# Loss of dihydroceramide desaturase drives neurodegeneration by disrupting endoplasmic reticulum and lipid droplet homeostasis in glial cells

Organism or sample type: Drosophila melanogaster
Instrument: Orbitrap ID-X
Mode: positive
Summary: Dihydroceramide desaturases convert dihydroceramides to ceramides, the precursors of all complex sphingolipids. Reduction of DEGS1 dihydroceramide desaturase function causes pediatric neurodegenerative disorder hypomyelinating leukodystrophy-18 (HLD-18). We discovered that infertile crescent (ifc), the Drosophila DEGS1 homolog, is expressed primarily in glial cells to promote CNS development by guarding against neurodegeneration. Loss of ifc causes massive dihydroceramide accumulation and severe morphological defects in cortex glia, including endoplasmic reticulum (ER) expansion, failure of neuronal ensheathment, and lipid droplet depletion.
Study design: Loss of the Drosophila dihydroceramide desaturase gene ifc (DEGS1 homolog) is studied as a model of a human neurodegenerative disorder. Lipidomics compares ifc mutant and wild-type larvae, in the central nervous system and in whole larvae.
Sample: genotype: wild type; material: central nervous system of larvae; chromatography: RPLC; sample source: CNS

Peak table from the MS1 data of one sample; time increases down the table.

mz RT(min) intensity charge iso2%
650.476 2.48 1.2e5 2 -
424.327 2.48 9.1e4 - -
474.285 2.48 8.5e4 1 -
335.133 2.48 4.8e4 1 -
672.489 2.49 1.1e5 2 -
486.249 2.49 6.9e4 1 -
628.463 2.50 1.0e5 2 -
606.952 2.50 6.7e4 2 -
562.424 2.50 5.5e4 2 -
295.101 2.51 1.3e5 1 -
398.050 2.51 9.3e4 1 47
584.437 2.51 6.9e4 2 -
606.450 2.52 8.5e4 - -
393.926 2.55 6.4e4 3 -
884.594 2.55 4.8e4 1 -
590.385 2.55 3.8e5 2 -
1179.762 2.55 9.4e4 1 30
253.264 2.55 6.2e4 - -
350.057 2.56 4.8e4 1 -
554.390 2.57 1.0e5 1 -
339.153 2.57 5.0e4 1 -
348.059 2.59 1.2e5 1 -
840.568 2.59 5.2e4 1 -
307.033 2.62 8.1e4 1 43
796.542 2.62 5.1e4 1 -
551.136 2.62 4.8e4 1 50
414.240 2.63 6.3e4 1 -
633.385 2.64 8.0e4 2 -
674.505 2.64 6.6e4 1 -
752.516 2.64 4.9e4 1 -
510.364 2.64 4.8e4 1 -
295.101 2.65 1.7e5 1 -
398.050 2.65 1.1e5 1 47
482.332 2.66 1.8e5 1 -
531.408 2.66 8.6e4 - -
532.386 2.66 5.5e4 1 -
655.398 2.68 7.2e4 2 -
265.079 2.69 2.5e5 1 6
532.721 2.69 5.0e4 - -
331.217 2.70 1.4e5 1 -
517.711 2.70 5.3e4 3 -
568.406 2.71 8.9e4 1 -
745.536 2.71 5.3e4 2 -
723.523 2.72 6.2e4 2 -
284.056 2.72 6.0e4 - -
291.153 2.73 7.4e4 1 -
701.510 2.73 7.3e4 2 -
679.497 2.74 8.4e4 2 -
531.408 2.74 4.9e4 - -
339.153 2.77 1.5e5 1 -
657.484 2.77 8.5e4 2 -
635.973 2.77 5.4e4 2 -
482.369 2.77 1.0e5 1 -
501.409 2.77 6.7e4 1 -
613.458 2.77 5.5e4 1 -
591.445 2.77 4.7e4 2 -
635.471 2.79 7.1e4 - -
313.083 2.79 2.2e5 1 10
725.468 2.81 3.8e5 - -
483.647 2.81 3.0e5 1 -
496.348 2.81 8.4e4 1 -
266.150 2.83 2.8e5 1 -
295.101 2.83 6.4e4 1 -
570.238 2.83 5.5e4 1 -
253.239 2.83 5.3e4 - -
372.311 2.84 3.5e5 1 -
725.969 2.84 1.8e5 1 -
210.087 2.84 1.2e5 1 -
476.277 2.84 7.0e4 1 -
531.408 2.84 7.6e4 - -
484.315 2.85 1.1e5 - -
498.322 2.86 2.2e5 1 5
470.290 2.86 1.8e5 1 -
397.201 2.86 1.8e5 1 -
430.259 2.86 1.0e5 1 -
414.228 2.86 1.0e5 1 -
726.471 2.86 6.8e4 - -
483.981 2.87 2.5e5 1 -
371.327 2.88 3.1e5 1 -
268.264 2.88 1.0e5 1 -
245.111 2.89 1.5e5 1 -
536.295 2.90 5.2e4 1 -
506.267 2.91 2.7e5 1 33
450.204 2.91 1.2e5 1 32
534.298 2.92 1.8e5 1 6
437.374 2.92 1.5e5 1 6
316.321 2.92 4.9e4 1 -
452.322 2.93 9.0e4 1 -
583.393 2.93 7.7e4 2 -
792.568 2.93 5.7e4 1 -
580.272 2.94 2.1e5 1 9
561.380 2.97 1.4e5 2 -
748.542 2.97 8.2e4 - -
531.408 2.98 5.5e4 - -
494.324 2.99 9.9e4 1 -
539.366 3.00 2.9e5 2 -
1060.699 3.00 1.1e5 1 22
476.277 3.00 8.4e4 1 -
369.084 3.02 1.2e5 1 9
704.516 3.02 1.2e5 1 11
